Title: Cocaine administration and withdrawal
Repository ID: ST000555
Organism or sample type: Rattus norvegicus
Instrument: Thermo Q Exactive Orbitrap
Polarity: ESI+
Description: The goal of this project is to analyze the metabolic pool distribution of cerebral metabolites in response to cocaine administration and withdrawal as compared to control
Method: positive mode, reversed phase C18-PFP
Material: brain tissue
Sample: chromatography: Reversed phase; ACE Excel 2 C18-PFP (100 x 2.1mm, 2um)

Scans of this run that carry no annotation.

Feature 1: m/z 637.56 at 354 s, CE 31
mass: 301.21; 327.29; 333.36; 337.32; 355.16; 357.33; 359.27; 360.32; 383.40; 480.46; 600.80; 605.17; 618.76; 619.44
intensity: 25; 21; 9; 42; 13; 100; 73; 37; 45; 13; 9; 14; 32; 26

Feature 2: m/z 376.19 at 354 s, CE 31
mass: 359.05
intensity: 100

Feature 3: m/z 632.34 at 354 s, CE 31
mass: 327.22; 328.16; 346.22; 349.15; 375.33; 557.60; 575.56; 597.64; 599.34; 600.49; 601.57; 613.59; 615.07; 615.75
intensity: 100; 19; 10; 22; 9; 12; 13; 30; 36; 22; 24; 40; 30; 26

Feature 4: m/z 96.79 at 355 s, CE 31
mass: 69.26; 79.30; 97.16
intensity: 100; 11; 42

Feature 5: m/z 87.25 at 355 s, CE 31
mass: 55.15; 57.07; 69.14
intensity: 100; 12; 70

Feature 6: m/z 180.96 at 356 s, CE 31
mass: 116.07; 133.06; 134.08; 135.10; 138.13; 149.14; 151.09; 161.00; 162.06; 163.07
intensity: 5; 63; 100; 23; 3; 4; 3; 2; 5; 9

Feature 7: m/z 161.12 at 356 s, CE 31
mass: 117.06; 128.38; 129.01; 143.03
intensity: 3; 5; 100; 2

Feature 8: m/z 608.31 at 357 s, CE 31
mass: 337.25; 339.33; 340.30; 547.07; 558.35; 559.48; 572.41; 574.88; 575.49; 576.36; 577.48; 589.41; 590.31; 591.24
intensity: 4; 17; 13; 5; 5; 7; 6; 4; 9; 3; 3; 14; 100; 47

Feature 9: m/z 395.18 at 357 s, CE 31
mass: 153.02; 264.07; 264.89
intensity: 100; 5; 29

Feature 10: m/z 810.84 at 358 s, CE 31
mass: 289.00; 416.26; 417.34; 433.09; 504.89; 577.13; 749.61; 750.50; 764.20; 777.66; 779.38; 791.34; 792.51; 793.28
intensity: 6; 73; 100; 4; 5; 5; 4; 9; 4; 5; 5; 4; 10; 15

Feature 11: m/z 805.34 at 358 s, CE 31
mass: 403.60; 415.43; 519.23; 719.45; 731.55; 735.48; 744.83; 747.26; 761.53; 779.50; 782.78; 785.10; 785.87; 787.65
intensity: 47; 49; 50; 37; 71; 36; 100; 100; 51; 38; 49; 82; 67; 88

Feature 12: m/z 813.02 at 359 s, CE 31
mass: 417.34; 418.35
intensity: 100; 10

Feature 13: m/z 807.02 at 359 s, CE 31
mass: 407.94; 411.08; 485.04; 524.01; 526.09; 527.50; 608.78; 609.44; 610.49; 670.84; 746.65; 763.39; 774.43; 783.46
intensity: 40; 29; 41; 36; 34; 31; 100; 46; 28; 27; 51; 62; 57; 37

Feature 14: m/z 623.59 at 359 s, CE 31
mass: 314.00; 370.12; 370.88; 424.18; 425.02; 426.29; 427.34; 453.12; 475.18; 514.92; 587.11
intensity: 5; 15; 3; 3; 4; 100; 3; 3; 3; 2; 4

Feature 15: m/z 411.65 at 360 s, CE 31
mass: 286.79; 313.30; 353.18; 354.67; 367.06; 368.17; 368.99; 369.90; 382.20; 383.00; 387.41; 392.69; 393.35; 394.33
intensity: 27; 38; 46; 60; 46; 57; 43; 28; 42; 32; 43; 35; 100; 35

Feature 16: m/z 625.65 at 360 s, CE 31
mass: 314.40; 315.91; 370.08; 370.98; 371.91; 372.67; 426.28; 427.17; 428.29
intensity: 3; 3; 3; 13; 10; 2; 17; 100; 40

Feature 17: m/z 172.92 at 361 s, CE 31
mass: 141.02
intensity: 100

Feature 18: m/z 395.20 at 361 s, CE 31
mass: 153.04; 264.11; 264.83
intensity: 100; 7; 28

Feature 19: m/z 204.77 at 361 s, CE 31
mass: 158.18; 159.90; 161.03; 162.05; 163.00; 169.48; 170.11; 171.95; 172.96; 176.98; 179.02; 186.24; 187.12; 188.03
intensity: 3; 3; 100; 4; 3; 5; 20; 4; 31; 5; 24; 3; 53; 5

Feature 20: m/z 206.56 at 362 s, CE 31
mass: 149.11; 151.17; 161.09; 161.99; 162.99; 165.11; 173.93; 174.98; 177.07; 178.08; 179.00; 188.01; 189.05; 195.03
intensity: 9; 9; 37; 28; 77; 16; 100; 81; 51; 8; 46; 26; 35; 17

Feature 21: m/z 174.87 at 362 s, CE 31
mass: 143.00
intensity: 100

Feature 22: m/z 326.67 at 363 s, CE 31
mass: 294.79; 311.99; 312.61
intensity: 100; 2; 8

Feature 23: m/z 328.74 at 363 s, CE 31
mass: 296.71; 314.57
intensity: 100; 8

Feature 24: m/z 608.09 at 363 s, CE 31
mass: 557.47; 558.87; 559.52; 560.98; 573.43; 574.66; 575.95; 576.77; 589.19; 590.46; 591.29
intensity: 5; 2; 11; 3; 85; 5; 2; 3; 54; 15; 100

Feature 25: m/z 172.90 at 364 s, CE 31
mass: 140.96
intensity: 100

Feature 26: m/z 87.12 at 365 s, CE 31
mass: 55.06; 57.13; 69.14
intensity: 100; 10; 44

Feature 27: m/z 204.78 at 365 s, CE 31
mass: 158.04; 159.06; 160.12; 160.96; 162.01; 169.18; 170.02; 172.05; 172.97; 176.97; 179.04; 186.06; 187.05; 188.05
intensity: 8; 4; 13; 100; 4; 6; 23; 16; 8; 9; 30; 25; 73; 4

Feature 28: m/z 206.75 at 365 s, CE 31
mass: 151.17; 160.06; 161.07; 162.08; 163.12; 173.91; 175.02; 176.99; 179.07; 188.08; 188.98; 191.27; 192.04
intensity: 4; 2; 4; 5; 6; 100; 8; 7; 6; 7; 9; 10; 5

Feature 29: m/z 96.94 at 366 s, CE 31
mass: 55.10; 69.25; 79.04; 83.00; 97.19
intensity: 100; 70; 52; 10; 12

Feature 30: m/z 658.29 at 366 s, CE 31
mass: 311.24; 337.37; 347.14; 387.20; 593.55; 596.16; 608.57; 610.42; 623.49; 625.39; 628.65; 639.47; 640.59; 641.53
intensity: 16; 17; 9; 12; 9; 8; 11; 10; 40; 11; 10; 15; 27; 100
